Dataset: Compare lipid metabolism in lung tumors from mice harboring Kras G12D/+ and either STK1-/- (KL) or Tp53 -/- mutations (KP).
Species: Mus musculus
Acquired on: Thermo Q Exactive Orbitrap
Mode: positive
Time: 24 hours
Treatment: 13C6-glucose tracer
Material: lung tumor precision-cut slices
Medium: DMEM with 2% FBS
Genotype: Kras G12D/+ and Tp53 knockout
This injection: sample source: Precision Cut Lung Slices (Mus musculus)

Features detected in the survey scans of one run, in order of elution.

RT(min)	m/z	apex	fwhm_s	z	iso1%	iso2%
12.22	1479.066	1.1e6	3	-	-	-
12.23	946.777	3.0e6	15	-	-	-
12.23	777.552	1.3e6	4	-	-	-
12.23	502.293	1.0e6	3	-	-	-
12.23	559.508	9.8e5	5	-	-	-
12.23	1516.112	8.5e5	5	-	-	-
12.24	1505.166	9.0e6	7	1	56	61
12.24	1509.198	4.3e6	5	1	67	60
12.24	571.579	2.3e6	4	1	40	-
12.24	1514.215	2.0e6	4	1	75	-
12.24	790.685	1.5e6	5	-	-	-
12.24	1531.179	7.0e6	6	1	73	-
12.24	1464.116	3.6e6	7	-	-	-
12.24	823.604	1.0e6	4	-	-	-
12.25	747.599	5.5e6	6	1	33	-
12.25	553.568	3.7e6	5	1	33	-
12.25	1537.135	2.4e6	9	-	-	-
12.25	1578.182	1.6e6	5	-	-	-
12.25	791.688	1.5e6	7	1	48	80
12.25	813.547	9.7e5	6	-	-	-
12.25	825.610	9.3e5	7	-	-	-
12.26	1552.168	4.6e6	5	1	123	-
12.26	785.668	2.9e6	6	-	-	-
12.26	1453.070	1.8e6	7	1	60	-
12.26	1427.063	1.8e6	5	-	-	-
12.26	547.528	1.2e6	7	-	-	-
12.26	1418.055	1.2e6	8	1	78	-
12.26	1518.223	1.1e6	5	-	-	-
12.26	1516.219	9.4e5	5	-	-	-
12.27	1508.192	3.9e6	6	-	-	-
12.27	780.651	3.5e6	6	1	58	60
12.27	1534.120	3.3e6	6	1	101	-
12.27	783.662	2.1e6	6	-	-	-
12.27	784.664	2.1e6	6	-	-	-
12.27	822.600	1.6e6	8	-	-	-
12.27	780.554	1.1e6	17	-	-	-
12.27	1546.247	1.1e6	4	-	-	-
12.27	1466.055	7.6e5	10	-	-	-
12.28	1478.116	8.4e6	5	1	90	50
12.28	785.578	5.4e6	13	-	-	-
12.28	1475.067	3.9e6	5	1	78	75
12.28	1442.058	3.6e6	7	1	124	89
12.28	564.535	2.3e6	6	1	37	-
12.28	1579.187	2.1e6	7	-	-	-
12.28	1538.139	2.0e6	11	-	-	-
12.28	1513.213	1.9e6	6	-	-	-
12.28	1447.082	1.5e6	5	1	60	-
12.28	1456.113	1.0e6	5	-	-	-
12.28	755.559	9.5e5	3	-	-	-
12.29	1510.121	8.3e6	5	1	104	63
12.29	1481.126	7.8e6	4	1	72	31
12.29	787.675	2.9e6	7	1	69	99
12.29	546.524	2.6e6	6	-	-	-
12.29	1436.068	2.5e6	5	1	89	-
12.29	786.671	2.3e6	7	-	-	-
12.29	1465.121	1.9e6	9	-	-	-
12.29	820.738	1.6e6	15	-	-	-
12.29	580.529	9.9e5	6	-	-	-
12.30	731.580	3.9e6	7	-	-	-
12.30	1468.075	3.5e6	6	1	104	-
12.30	1556.188	3.0e6	8	-	-	-
12.30	585.524	1.9e6	8	1	43	-
12.30	705.553	1.7e6	5	-	-	-
12.30	1467.060	1.4e6	5	-	-	-
12.30	1439.078	1.1e6	3	-	-	-
12.30	798.541	1.0e6	5	-	-	-
12.31	577.519	4.9e6	6	1	45	-
12.31	733.590	2.7e6	10	-	-	-
12.31	786.582	2.7e6	2	-	-	-
12.31	820.612	2.3e6	7	-	-	-
12.31	1452.102	2.0e6	5	1	68	35
12.31	729.575	1.8e6	5	-	-	-
12.31	728.571	1.5e6	4	-	-	-
12.31	1559.200	1.5e6	8	-	-	-
12.31	609.524	1.4e6	6	-	-	-
12.31	1545.244	1.0e6	5	-	-	-
12.31	1446.076	1.9e6	5	-	-	-
12.31	1511.173	1.6e6	7	1	95	-
12.31	825.773	1.4e6	15	-	-	-
12.31	860.807	1.3e6	3	-	-	-
12.31	722.511	9.6e5	10	-	-	-
12.32	1515.142	2.6e6	8	1	44	-
12.32	772.525	2.3e6	5	1	37	-
12.32	1500.076	2.1e6	8	1	109	52
12.32	809.587	1.9e6	16	-	-	-
12.32	778.565	1.7e6	8	-	-	-
12.32	1536.131	1.7e6	8	-	-	-
12.32	522.524	1.3e6	2	-	-	-
12.32	841.578	1.1e6	10	-	-	-
12.32	863.626	7.9e5	4	-	-	-
12.33	1554.182	5.6e6	6	1	109	-
12.33	1508.162	3.2e6	4	1	79	28
12.33	762.662	1.6e6	7	-	-	-
12.33	836.543	1.5e6	9	-	-	-
12.33	1561.139	1.1e6	2	1	97	-
12.33	1607.212	1.1e6	4	1	86	-
12.33	704.549	9.4e5	4	-	-	-
12.33	556.493	7.8e5	4	-	-	-
12.34	730.576	4.9e6	7	-	-	-
12.34	1557.194	3.8e6	6	1	74	-
12.34	688.527	2.3e6	6	1	53	-
12.35	1594.179	5.9e6	4	1	108	-
12.35	1550.192	5.2e6	8	-	-	-
12.35	706.538	2.8e6	7	-	-	-
12.35	1580.207	2.1e6	10	-	-	-
12.35	1552.200	2.1e6	6	-	-	-
12.35	900.801	1.8e6	8	1	70	-
12.35	1628.211	1.6e6	8	1	100	-
12.35	1564.209	1.3e6	4	-	-	-
12.35	521.456	1.2e6	5	-	-	-
12.35	1631.211	1.2e6	3	-	-	-
12.35	840.574	1.2e6	16	-	-	-
12.35	765.673	1.2e6	4	-	-	-
12.36	755.569	7.1e6	5	1	40	17
12.36	732.590	4.9e6	6	-	-	-
12.36	827.780	4.6e6	24	-	-	-
12.36	798.600	4.2e6	5	1	53	-
12.36	1568.162	2.5e6	5	1	145	-
12.36	1539.148	1.8e6	10	-	-	-
12.36	848.647	1.5e6	2	-	-	-
12.36	813.547	1.4e6	4	-	-	-
12.36	1542.089	1.3e6	7	-	-	-
12.36	1132.773	1.0e6	4	-	-	-
12.36	906.791	9.4e5	10	-	-	-
12.36	1564.154	8.8e5	5	-	-	-
12.36	1559.122	8.1e5	3	1	144	-
12.37	800.559	2.6e6	5	1	54	-
12.37	745.607	2.5e6	6	-	-	-
12.37	801.610	1.9e6	5	-	-	-
12.37	1516.074	1.8e6	5	1	88	-
12.37	1668.195	1.7e6	4	1	96	-
12.37	841.630	1.5e6	3	-	-	-
12.37	849.651	1.3e6	4	-	-	-
12.37	1511.084	1.3e6	3	-	-	-
12.37	1671.207	1.2e6	3	1	93	-
12.37	950.790	1.1e6	5	-	-	-
12.37	829.787	1.1e6	20	-	-	-
12.37	846.641	1.0e6	3	-	-	-
12.38	1551.194	2.7e6	9	-	-	-
12.38	651.535	2.5e6	4	-	-	-
12.38	856.582	1.7e6	6	1	57	-
12.38	1526.115	1.6e6	3	1	82	97
12.38	1626.147	1.4e6	4	1	93	-
12.38	1553.204	1.2e6	4	-	-	-
12.38	847.644	1.1e6	4	-	-	-
12.38	1552.128	2.9e6	3	1	101	-
12.38	804.591	2.6e6	5	1	75	-
12.38	814.535	1.8e6	5	1	71	-
12.38	1605.210	1.5e6	10	1	81	-
12.38	1504.127	1.3e6	5	-	-	-
12.38	1563.149	1.1e6	9	-	-	-
12.38	630.509	1.1e6	3	-	-	-
12.38	709.548	8.1e5	6	-	-	-
12.38	1630.162	7.7e5	2	-	-	-
12.39	1570.178	5.6e6	11	1	134	-
12.39	534.524	3.4e6	4	-	-	-
12.39	824.770	2.9e6	8	-	-	-
12.39	1584.098	2.5e6	3	1	110	60
12.39	828.783	2.3e6	24	-	-	-
12.39	1531.138	1.8e6	4	-	-	-
12.39	1581.203	1.6e6	16	1	73	88
12.39	1543.093	1.5e6	4	1	96	-
12.39	818.589	1.2e6	17	-	-	-
12.39	788.544	1.1e6	9	-	-	-
12.39	553.538	9.5e5	3	-	-	-
12.39	802.587	9.3e5	3	-	-	-
12.39	1534.119	8.7e5	4	-	-	-
12.40	1546.177	6.4e6	9	1	100	80
12.40	1644.194	5.2e6	4	1	82	73
12.40	1518.088	3.0e6	8	1	62	53
12.40	652.538	1.3e6	5	-	-	-
12.40	860.804	9.0e5	6	-	-	-
12.40	808.607	8.3e5	4	-	-	-
12.41	762.544	6.7e6	9	1	67	15
12.41	1602.147	5.0e6	4	1	122	67
12.41	825.650	4.1e6	5	1	66	56
12.41	1544.163	3.8e6	5	-	-	-
12.41	824.647	3.8e6	5	-	-	-
12.41	821.638	3.4e6	4	-	-	-
12.41	820.635	2.8e6	4	-	-	-
12.41	1311.851	1.3e6	6	1	103	-
12.41	704.559	1.2e6	6	-	-	-
12.41	1565.160	8.8e5	7	-	-	-
12.42	799.644	6.6e6	8	-	-	-
12.42	1560.098	5.7e6	5	1	105	55
12.42	822.642	3.7e6	6	-	-	-
12.42	823.644	3.6e6	6	-	-	-
12.42	832.582	3.4e6	5	1	70	-
12.42	818.627	2.9e6	6	-	-	-
12.42	1552.164	1.9e6	5	1	72	-
12.42	552.535	1.6e6	4	-	-	-
12.42	861.619	1.6e6	9	-	-	-
12.43	1574.198	8.2e6	7	1	151	-
12.43	628.538	4.0e6	8	-	-	-
12.43	1479.158	2.5e6	9	-	-	-
12.43	1492.075	1.7e6	8	1	101	-
12.43	829.664	1.4e6	4	-	-	-
12.43	1502.115	1.4e6	9	1	146	-
12.44	780.591	6.9e6	7	1	57	-
12.44	1578.213	5.4e6	5	-	-	-
12.44	819.630	2.9e6	6	-	-	-
12.44	1494.087	2.7e6	8	-	-	-
12.44	1537.189	1.5e6	6	1	111	89
12.44	784.608	1.4e6	8	-	-	-
12.44	1339.874	1.3e6	11	-	-	-
12.44	535.528	1.1e6	5	-	-	-
12.44	1517.213	9.9e5	7	-	-	-
12.44	1607.228	9.6e5	4	-	-	-
12.44	1445.117	8.9e5	5	-	-	-
12.45	801.651	6.5e6	7	1	66	70
12.45	797.637	6.4e6	7	-	-	-
12.45	860.616	2.6e6	8	-	-	-
12.45	1466.149	2.3e6	6	1	71	-
12.45	1564.114	1.8e6	6	-	-	-
12.45	777.584	1.2e6	7	-	-	-
12.45	806.667	1.1e6	6	-	-	-
12.45	627.535	8.3e6	8	-	-	-
12.45	798.640	6.9e6	7	-	-	-
12.45	795.630	4.4e6	7	-	-	-
12.45	1337.867	3.8e6	10	-	-	-
12.45	790.536	3.7e6	9	-	-	-
12.45	1478.153	3.3e6	7	-	-	-
12.45	779.591	1.9e6	4	-	-	-
12.45	1446.178	9.0e5	4	-	-	-
12.46	800.647	6.2e6	8	-	-	-
12.46	796.634	5.1e6	7	-	-	-
12.46	724.593	4.1e6	5	1	63	-
12.46	732.621	4.1e6	5	-	-	-
12.46	1579.216	3.3e6	6	-	-	-
12.46	778.588	2.2e6	5	-	-	-
12.46	757.595	1.8e6	7	-	-	-
12.46	818.569	1.6e6	5	-	-	-
12.46	1519.141	9.8e5	5	-	-	-
12.46	863.683	8.9e5	5	-	-	-
12.46	1506.090	8.6e5	6	-	-	-
12.46	1498.110	8.1e5	10	-	-	-
12.47	728.607	8.0e6	6	1	64	88
12.47	739.547	7.0e6	13	-	-	-
12.47	726.600	6.8e6	6	1	51	-
12.47	1495.092	2.8e6	8	-	-	-
12.47	805.664	2.7e6	6	-	-	-
12.47	1533.154	2.6e6	5	1	90	-
12.47	773.614	1.9e6	8	-	-	-
12.47	776.580	1.6e6	7	-	-	-
12.47	629.541	1.4e6	5	1	59	-
12.47	1540.203	1.3e6	5	1	71	-
12.47	1519.220	1.3e6	5	-	-	-
12.47	785.612	1.2e6	12	-	-	-
12.47	1468.159	1.2e6	4	1	136	-
12.47	889.642	1.1e6	6	-	-	-
12.47	1521.226	8.5e5	5	-	-	-
12.48	603.535	4.5e6	7	1	50	-
12.48	1452.137	4.0e6	8	1	96	-
12.48	1338.871	3.1e6	9	-	-	-
12.48	783.606	2.2e6	12	-	-	-
12.48	1507.094	1.4e6	6	-	-	-
12.48	754.587	1.2e6	7	-	-	-
12.48	606.509	1.1e6	4	-	-	-
12.48	1525.138	1.0e6	4	-	-	-
12.48	887.635	9.9e5	5	-	-	-
12.48	754.636	9.0e5	5	-	-	-
12.48	1518.217	8.7e5	5	-	-	-
12.49	1462.121	5.3e6	5	1	92	61
12.49	1530.142	2.0e6	4	-	-	-
12.49	715.547	1.3e6	6	-	-	-
12.49	1527.224	9.4e5	4	-	-	-
12.50	756.592	3.0e6	7	-	-	-
12.50	791.539	2.2e6	9	-	-	-
12.50	550.482	1.5e6	5	-	-	-
12.50	1444.072	1.5e6	4	1	95	-
12.50	755.590	1.1e6	8	-	-	-
12.50	1420.073	9.6e5	5	1	69	-
12.50	754.619	8.2e5	3	-	-	-
12.51	1510.193	4.5e6	7	1	47	-
12.51	547.472	3.1e6	6	1	43	-
12.51	737.646	1.5e6	7	-	-	-
12.51	1488.096	1.4e6	2	1	130	-
12.51	903.539	1.4e6	7	-	-	-
12.51	1491.108	1.3e6	5	-	-	-
12.51	1468.074	8.3e5	5	-	-	-
12.51	764.616	8.0e5	4	-	-	-
12.51	769.593	3.9e6	10	-	-	-
12.51	771.636	2.9e6	7	1	42	-
12.51	1454.148	2.7e6	9	1	91	64
12.51	582.509	2.6e6	7	1	56	-
12.51	714.544	2.5e6	7	-	-	-
12.51	585.519	1.6e6	7	1	48	-
12.51	736.644	1.5e6	6	-	-	-
12.51	759.605	1.3e6	14	-	-	-
12.51	1443.179	1.2e6	5	1	74	-
12.51	1563.200	1.1e6	14	-	-	-
12.52	537.535	2.7e6	7	-	-	-
12.52	729.563	2.5e6	5	-	-	-
12.52	659.535	2.2e6	6	1	52	-
12.52	747.681	1.5e6	5	-	-	-
12.52	739.653	1.1e6	5	-	-	-
12.53	740.558	5.0e6	10	1	48	-
12.53	782.603	3.9e6	11	-	-	-
12.53	656.525	3.6e6	6	1	44	-
12.53	731.628	2.9e6	6	-	-	-
12.53	903.037	2.0e6	4	-	-	-
12.53	1554.188	1.6e6	6	-	-	-
12.53	749.687	9.1e5	2	-	-	-
12.53	1566.226	7.6e5	4	-	-	-
12.54	829.679	8.4e6	7	1	54	18
12.54	734.638	2.3e6	6	-	-	-
12.54	778.575	1.7e6	8	-	-	-
12.54	907.795	1.1e6	14	-	-	-
12.54	887.685	9.0e5	8	-	-	-
12.55	797.579	7.9e6	6	1	47	22
12.55	678.544	3.3e6	5	1	48	-
12.55	875.771	2.9e6	12	-	-	-
12.55	732.631	2.7e6	5	-	-	-
12.55	729.620	2.6e6	3	1	75	-
12.55	735.641	2.2e6	6	-	-	-
12.55	758.603	2.0e6	10	-	-	-
12.55	1499.211	1.4e6	4	1	78	-
12.55	1497.197	1.4e6	4	-	-	-
12.55	538.539	1.2e6	5	-	-	-
12.55	743.667	1.0e6	5	-	-	-
12.55	745.673	9.3e5	5	-	-	-
12.55	1496.188	8.6e5	3	-	-	-
12.55	816.551	8.6e5	4	-	-	-
12.56	813.770	4.4e6	12	1	62	17
12.56	730.541	3.9e6	6	-	-	-
12.56	733.635	2.6e6	5	-	-	-
12.56	1490.143	2.1e6	10	1	74	43
12.56	728.618	1.8e6	4	-	-	-
12.56	765.563	1.7e6	6	-	-	-
12.56	1535.206	1.6e6	13	-	-	-
12.56	1484.181	8.7e5	4	-	-	-
12.57	1464.174	3.1e6	6	1	95	-
12.57	1480.163	2.0e6	16	1	123	-
12.57	1555.192	1.5e6	6	-	-	-
12.57	552.635	1.4e6	6	-	-	-
12.57	832.697	1.4e6	4	1	54	-
12.57	823.749	1.0e6	7	-	-	-
12.57	890.817	8.6e5	25	-	-	-
12.58	1422.125	2.2e6	5	-	-	-
12.58	1462.159	2.2e6	4	1	69	-
12.58	970.719	1.8e6	5	1	58	-
12.58	1513.140	1.7e6	10	-	-	-
12.58	1420.111	1.5e6	5	1	90	-
12.58	1494.183	1.2e6	5	-	-	-
12.58	826.677	1.1e6	4	-	-	-
12.58	1499.116	8.4e5	5	-	-	-
12.58	684.203	4.4e6	5	1	59	40
12.58	852.774	3.1e6	8	-	-	-
12.58	764.560	3.0e6	8	-	-	-
12.58	731.544	2.1e6	5	-	-	-
12.58	1496.103	2.0e6	6	1	81	-
12.58	1436.103	1.2e6	5	1	96	-
12.58	901.806	1.1e6	5	-	-	-
12.58	731.606	1.0e6	16	-	-	-
12.58	704.578	9.6e5	5	-	-	-
12.58	820.739	7.9e5	6	-	-	-
12.59	768.589	5.8e6	10	-	-	-
12.59	561.524	5.6e6	5	1	33	-
12.59	820.619	5.3e6	19	-	-	-
12.59	1470.089	3.2e6	7	1	110	69
12.59	863.684	2.2e6	6	1	63	-
12.59	827.626	1.7e6	7	1	55	-
12.59	615.498	1.7e6	6	-	-	-
12.59	1446.087	1.7e6	8	1	105	53
12.59	694.598	1.6e6	8	1	69	-
12.59	1439.119	1.0e6	5	-	-	-
12.59	1427.068	9.7e5	4	-	-	-
12.59	1476.137	9.6e5	3	-	-	-
12.59	847.690	8.8e5	4	-	-	-
12.59	926.729	8.2e5	6	-	-	-
12.60	1404.080	8.1e6	4	1	87	46
12.60	872.761	4.2e6	14	-	-	-
12.60	575.541	2.5e6	5	1	29	-
12.60	903.812	1.7e6	14	1	44	-
12.60	886.632	1.7e6	18	-	-	-
12.60	857.792	1.4e6	10	1	81	-
12.60	1482.171	1.4e6	17	-	-	-
12.60	1446.130	1.3e6	5	1	100	-
12.60	716.591	1.3e6	3	1	63	-
12.60	861.805	1.2e6	15	-	-	-
12.61	853.778	1.8e6	9	-	-	-
12.61	1466.185	1.7e6	7	1	79	50
12.61	1423.129	1.5e6	7	-	-	-
12.61	840.574	1.4e6	20	1	68	-
12.61	1512.138	1.4e6	8	-	-	-
12.61	934.821	1.1e6	9	-	-	-
12.61	1496.156	9.7e5	14	-	-	-
12.61	715.587	9.5e5	3	-	-	-
12.62	797.652	8.1e6	6	1	65	15
12.62	1454.096	6.2e6	4	1	79	46
12.62	635.535	3.9e6	7	1	42	-
12.62	844.605	1.9e6	28	-	-	-
12.62	1490.190	1.5e6	6	1	95	-
12.62	554.550	1.1e6	4	-	-	-
12.62	893.833	1.1e6	18	-	-	-
12.62	856.788	1.1e6	14	-	-	-
12.62	597.487	1.0e6	7	-	-	-
12.62	714.583	9.0e5	4	-	-	-
12.62	808.622	8.6e5	4	-	-	-
12.62	1314.870	8.1e5	4	-	-	-
